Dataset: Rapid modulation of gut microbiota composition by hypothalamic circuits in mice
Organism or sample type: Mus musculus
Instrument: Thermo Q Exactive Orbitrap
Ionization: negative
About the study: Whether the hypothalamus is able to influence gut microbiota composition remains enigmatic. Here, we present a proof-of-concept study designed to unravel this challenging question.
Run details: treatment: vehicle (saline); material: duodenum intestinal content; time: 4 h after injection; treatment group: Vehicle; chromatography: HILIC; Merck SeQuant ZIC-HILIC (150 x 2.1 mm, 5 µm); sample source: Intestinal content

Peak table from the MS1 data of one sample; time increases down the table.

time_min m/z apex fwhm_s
1.18 137.001 8.4e4 23
1.23 271.228 8.3e5 13
1.23 444.333 5.8e5 13
1.23 267.160 5.8e5 13
1.23 221.013 5.8e5 10
1.23 223.171 3.8e5 17
1.23 379.177 2.6e5 23
1.23 447.351 1.9e5 20
1.23 281.099 1.9e5 17
1.23 255.233 1.8e5 40
1.23 126.930 1.5e5 16
1.23 329.270 3.6e4 30
1.29 166.995 6.7e5 23
1.29 101.026 5.5e5 10
1.29 185.119 4.9e5 13
1.29 134.001 3.4e5 20
1.29 554.317 2.3e5 24
1.29 227.129 2.1e5 23
1.29 220.963 8.8e4 36
1.29 140.987 8.3e4 13
1.29 556.332 7.1e4 20
1.34 96.961 6.5e5 16
1.34 287.036 5.0e5 10
1.34 113.026 4.6e5 30
1.34 201.114 4.3e5 13
1.34 387.239 3.6e5 13
1.34 495.333 1.7e5 13
1.34 159.067 1.6e5 29
1.34 94.005 1.2e5 16
1.34 369.229 1.2e5 13
1.34 138.032 9.1e4 46
1.34 118.052 5.1e4 20
1.40 389.255 6.5e5 13
1.40 144.925 5.4e5 10
1.40 293.179 4.8e5 23
1.40 133.016 4.7e5 26
1.40 163.041 4.6e5 23
1.40 161.083 4.6e5 16
1.40 381.029 3.9e5 10
1.40 173.083 3.0e5 16
1.40 283.155 2.6e5 10
1.40 100.935 2.3e5 13
1.40 134.896 2.2e5 42
1.40 122.026 9.9e4 29
1.45 235.065 9.6e5 16
1.45 405.264 6.6e5 16
1.45 144.068 5.4e5 10
1.45 195.034 2.5e5 20
1.45 162.984 1.6e5 29
1.45 191.011 1.1e5 29
1.45 126.953 1.1e5 26
1.45 223.065 7.8e4 26
1.50 407.280 9.7e5 13
1.50 230.998 9.5e5 13
1.50 403.235 5.5e5 10
1.50 401.219 5.5e5 26
1.50 375.185 4.0e5 10
1.50 71.014 3.9e5 33
1.50 434.238 3.8e5 16
1.50 79.957 2.5e5 30
1.50 125.002 2.2e5 13
1.50 391.178 1.8e5 23
1.50 173.047 1.7e5 36
1.50 183.005 1.6e5 49
1.50 151.041 1.5e5 26
1.50 511.272 9.5e4 26
1.56 89.048 9.2e5 10
1.56 342.247 7.8e5 16
1.56 120.998 6.4e5 16
1.56 118.905 1.4e5 33
1.56 116.908 1.3e5 33
1.61 203.050 6.3e5 13
1.61 340.224 5.7e5 16
1.61 233.049 3.8e5 13
1.61 391.270 1.5e5 16
1.61 105.020 5.8e4 39
1.67 89.003 4.7e5 33
1.67 353.034 4.1e5 26
1.67 91.991 3.9e5 26
1.67 260.023 3.7e5 13
1.67 204.982 3.5e5 20
1.67 147.013 2.4e5 10
1.72 152.997 7.4e5 13
1.72 311.023 5.1e5 10
1.72 261.007 4.9e5 10
1.72 257.081 4.1e5 10
1.72 188.950 3.5e5 26
1.72 82.972 3.1e5 33
1.72 388.180 2.0e5 13
1.72 79.955 1.7e5 33
1.72 84.991 9.8e4 72
1.78 133.052 8.7e5 16
1.78 145.015 8.7e5 13
1.78 836.338 2.2e5 13
1.78 279.000 2.1e5 13
1.78 84.010 1.9e5 10
1.83 351.055 8.3e5 16
1.83 273.038 5.8e5 16
1.83 492.278 4.6e5 13
1.83 91.002 4.2e5 56
1.83 159.031 3.7e5 16
1.83 275.023 2.8e5 13
1.88 527.267 8.2e5 13
1.88 413.182 6.5e5 13
1.88 366.102 5.7e5 10
1.88 152.987 5.2e5 13
1.88 480.279 5.0e5 13
1.88 346.170 3.7e5 13
1.88 595.276 2.8e5 19
1.88 418.227 2.7e5 19
1.88 513.289 2.5e5 13
1.88 411.203 1.6e5 23
1.88 212.990 1.2e5 10
1.88 414.221 8.2e4 23
1.94 289.002 9.5e5 13
1.94 253.018 5.6e5 20
1.94 180.880 4.7e5 13
1.94 499.273 4.6e5 13
1.94 251.060 4.4e5 13
1.94 398.040 3.3e5 13
1.94 317.034 3.0e5 13
1.94 416.211 2.4e5 19
1.94 368.154 2.2e5 10
1.94 536.305 2.0e5 26
1.94 158.083 1.3e5 33
1.94 402.222 9.2e4 33
1.94 344.153 8.1e4 19
1.94 387.167 7.7e4 23
1.94 150.993 7.2e4 36
1.99 367.087 9.3e5 16
2.05 175.026 6.8e5 19
2.05 91.030 6.2e5 23
2.05 291.036 5.7e5 13
2.05 151.045 4.8e5 16
2.05 157.015 3.3e5 13
2.05 60.254 3.1e5 10
2.05 101.025 2.8e5 26
2.05 360.149 2.3e5 16
2.05 259.005 1.7e5 13
2.05 358.169 1.7e5 13
2.05 427.256 1.4e5 13
2.05 127.016 1.1e5 49
2.05 325.239 9.8e4 16
2.05 888.679 7.4e4 13
2.05 126.930 6.2e4 16
2.10 116.037 8.0e5 13
2.10 124.989 7.8e5 13
2.10 91.002 5.2e5 36
2.10 441.086 4.7e5 13
2.10 383.171 4.4e5 13
2.10 290.052 4.0e5 10
2.10 83.014 3.5e5 13
2.10 525.252 3.1e5 13
2.10 247.076 2.9e5 13
2.10 155.875 2.5e5 20
2.10 515.305 2.4e5 26
2.10 143.036 2.2e5 10
2.10 320.062 2.1e5 10
2.10 374.140 2.1e5 10
2.10 302.949 1.5e5 10
2.10 366.940 1.4e5 13
2.10 392.211 1.3e5 10
2.10 392.157 1.2e5 23
2.16 68.996 9.2e5 23
2.16 532.244 5.1e5 10
2.16 182.981 3.1e5 144
2.16 298.177 1.1e5 16
2.16 73.971 8.7e4 46
2.16 90.031 7.6e4 23
2.21 464.302 6.1e5 16
2.21 289.086 5.8e5 10
2.21 865.505 5.1e5 13
2.21 399.166 1.6e5 20
2.21 841.505 1.3e5 13
2.21 431.193 8.8e4 33
2.21 532.302 8.4e4 36
2.21 118.017 7.0e4 46
2.21 183.056 6.0e4 85
2.21 391.199 4.4e4 17
2.21 135.021 4.1e4 30
2.27 181.052 7.9e5 20
2.27 778.571 6.1e5 16
2.27 659.344 5.2e5 13
2.27 364.086 2.6e5 17
2.27 91.010 1.0e5 16
2.27 165.042 1.0e5 39
2.27 136.971 7.4e4 56
2.32 253.018 7.4e5 13
2.32 356.154 4.5e5 20
2.32 202.073 3.6e5 10
2.32 397.246 3.3e5 13
2.32 442.191 3.2e5 17
2.32 229.120 3.0e5 10
2.32 275.071 2.7e5 10
2.32 376.144 2.5e5 13
2.32 328.188 2.0e5 16
2.32 330.167 1.7e5 13
2.32 381.228 1.2e5 13
2.32 383.231 1.1e5 13
2.32 126.032 5.1e4 23
2.37 232.065 7.9e5 17
2.37 128.934 7.4e5 33
2.37 357.113 6.5e5 13
2.37 385.187 4.9e5 16
2.37 91.002 4.6e5 26
2.37 146.047 4.4e5 16
2.37 388.180 3.8e5 20
2.37 347.135 2.4e5 13
2.37 390.196 2.4e5 23
2.37 289.020 2.1e5 10
2.37 405.086 1.9e5 13
2.37 152.979 1.3e5 23
2.37 191.021 9.4e4 26
2.37 169.015 7.6e4 26
2.37 374.128 7.3e4 20
2.37 248.024 6.9e4 30
2.43 68.996 8.7e5 26
2.43 450.198 6.2e5 13
2.43 429.213 5.9e5 20
2.43 179.036 5.1e5 10
2.43 495.223 5.1e5 13
2.43 423.179 5.0e5 13
2.43 540.336 4.9e5 20
2.43 376.180 3.7e5 20
2.43 793.504 3.5e5 13
2.43 150.981 3.0e5 26
2.43 381.029 2.4e5 13
2.43 242.947 2.2e5 17
2.43 299.000 2.0e5 10
2.43 795.519 1.8e5 17
2.43 178.000 1.7e5 20
2.43 244.944 1.5e5 13
2.43 369.065 1.4e5 17
2.43 459.261 8.3e4 17
2.43 373.151 7.7e4 20
2.43 122.001 7.7e4 16
2.43 307.031 6.8e4 17
2.43 182.923 5.4e4 85
2.49 203.021 8.1e5 17
2.49 197.976 3.6e5 13
2.49 182.998 2.7e5 66
2.49 229.006 1.8e5 144
2.49 165.019 9.0e4 23
2.54 406.158 6.6e5 13
2.54 379.139 4.7e5 13
2.54 431.229 4.3e5 23
2.54 293.051 4.3e5 13
2.54 389.219 3.6e5 20
2.54 413.218 3.2e5 20
2.54 527.213 2.9e5 13
2.54 237.026 1.2e5 29
2.54 138.032 8.2e4 49
2.54 143.036 6.8e4 36
2.54 138.972 6.5e4 36
2.54 162.895 4.4e4 56
2.60 159.031 9.4e5 13
2.60 82.972 8.1e5 13
2.60 319.097 7.7e5 10
2.60 133.016 7.7e5 13
2.60 105.020 7.6e5 13
2.60 217.018 7.2e5 13
2.60 271.004 7.0e5 17
2.60 197.023 6.6e5 13
2.60 251.060 6.0e5 13
2.60 262.002 5.3e5 13
2.60 273.038 5.1e5 10
2.60 80.966 4.8e5 13
2.60 529.283 4.6e5 13
2.60 501.289 3.9e5 10
2.60 285.007 3.8e5 13
2.60 169.052 3.7e5 40
2.60 511.273 3.7e5 10
2.60 440.211 3.6e5 13
2.60 83.026 3.4e5 53
2.60 401.204 3.1e5 13
2.60 492.242 3.1e5 17
2.60 368.117 3.1e5 16
2.60 79.957 3.0e5 20
2.60 254.015 3.0e5 49
2.60 84.010 3.0e5 13
2.60 531.299 2.7e5 40
2.60 221.031 2.7e5 26
2.60 103.005 2.7e5 16
2.60 128.019 2.6e5 13
2.60 190.019 2.5e5 20
2.60 245.984 2.5e5 13
2.60 545.278 2.4e5 13
2.60 427.198 2.4e5 16
2.60 231.932 2.1e5 56
2.60 142.052 1.9e5 20
2.60 508.273 1.7e5 23
2.60 144.068 1.6e5 16
2.60 301.141 1.5e5 16
2.60 334.133 1.5e5 20
2.60 102.021 1.5e5 26
2.60 114.021 1.4e5 36
2.60 139.005 1.3e5 13
2.60 479.149 1.2e5 13
2.60 100.935 1.2e5 33
2.60 183.005 1.2e5 16
2.60 391.270 1.2e5 36
2.60 84.944 1.1e5 16
2.60 117.016 9.3e4 13
2.60 284.026 9.2e4 16
2.60 286.042 8.0e4 33
2.60 116.930 7.0e4 23
2.60 126.021 6.9e4 49
2.60 153.032 6.2e4 53
2.60 233.061 6.2e4 26
2.60 203.057 6.1e4 30
2.60 177.041 5.7e4 36
2.60 106.006 5.6e4 30
2.60 543.262 5.5e4 20
2.60 156.006 5.0e4 56
2.60 192.068 4.8e4 33
2.60 92.975 4.7e4 62
2.65 290.107 8.2e5 13
2.65 68.996 8.2e5 16
2.65 193.051 8.2e5 20
2.65 246.992 7.4e5 16
2.65 352.123 7.4e5 16
2.65 661.360 6.9e5 20
2.65 510.289 6.0e5 13
2.65 84.952 5.9e5 10
2.65 393.065 5.1e5 13
2.65 130.931 4.8e5 16
2.65 168.068 4.6e5 10
2.65 163.041 4.4e5 13
2.65 367.049 3.4e5 13
2.65 767.492 2.7e5 16
2.65 513.252 2.6e5 23
2.65 235.065 2.5e5 20
2.65 205.072 2.3e5 20
2.65 82.947 2.3e5 16
2.65 241.049 2.3e5 10
2.65 304.086 2.2e5 16
2.65 144.925 2.1e5 59
2.65 202.073 2.1e5 13
2.65 259.022 1.8e5 33
2.65 552.299 1.6e5 16
2.65 390.159 1.6e5 13
2.65 144.993 1.5e5 36
2.65 342.167 1.5e5 20
2.65 609.366 1.4e5 16
2.65 354.138 1.4e5 13
2.65 181.019 1.4e5 16
2.65 206.997 1.4e5 23
2.65 348.149 1.4e5 13
2.65 115.041 1.3e5 20
2.65 119.052 1.3e5 10
2.65 137.037 1.2e5 20
2.65 374.165 1.2e5 30
2.65 320.118 1.1e5 23
2.65 177.024 1.1e5 30
2.65 745.504 1.1e5 16
2.65 72.993 1.1e5 23
2.65 318.113 1.0e5 10
2.65 100.005 9.8e4 30
2.65 362.165 9.6e4 43
2.65 408.206 9.2e4 20
2.65 369.214 8.0e4 13
2.65 325.184 7.1e4 39
2.65 140.037 7.0e4 49
2.65 167.036 6.3e4 23
2.65 220.963 5.7e4 53
2.65 137.026 5.0e4 49
2.71 471.242 7.6e5 20
2.71 244.046 1.6e5 16
2.71 178.028 7.1e4 26
2.71 187.098 5.2e4 33
2.76 293.078 3.0e5 13
2.76 257.078 2.8e5 13
2.76 308.099 2.0e5 10
2.76 128.032 1.6e5 23
2.76 188.057 1.3e5 16
2.76 419.229 9.5e4 20
2.76 699.499 8.6e4 26
2.76 91.011 5.8e4 29
2.81 134.051 6.5e5 16
2.81 190.073 5.4e5 13
2.81 507.223 4.9e5 13
2.81 179.003 4.7e5 16
2.81 164.013 2.9e5 13
2.81 138.057 2.1e5 20
2.81 348.157 1.9e5 10
2.81 191.032 1.6e5 16
2.81 244.029 1.4e5 16
2.81 414.199 1.3e5 13
2.81 371.135 1.2e5 13
2.81 174.042 1.1e5 13
2.81 166.010 1.0e5 13
2.81 314.172 6.5e4 33
2.81 110.026 3.2e4 16
2.87 321.095 9.6e5 10
2.87 261.007 9.3e5 16
2.87 175.026 5.5e5 13
2.87 215.104 5.1e5 13
2.87 401.182 3.3e5 16
2.87 443.192 1.3e5 13
2.87 128.041 1.2e5 16
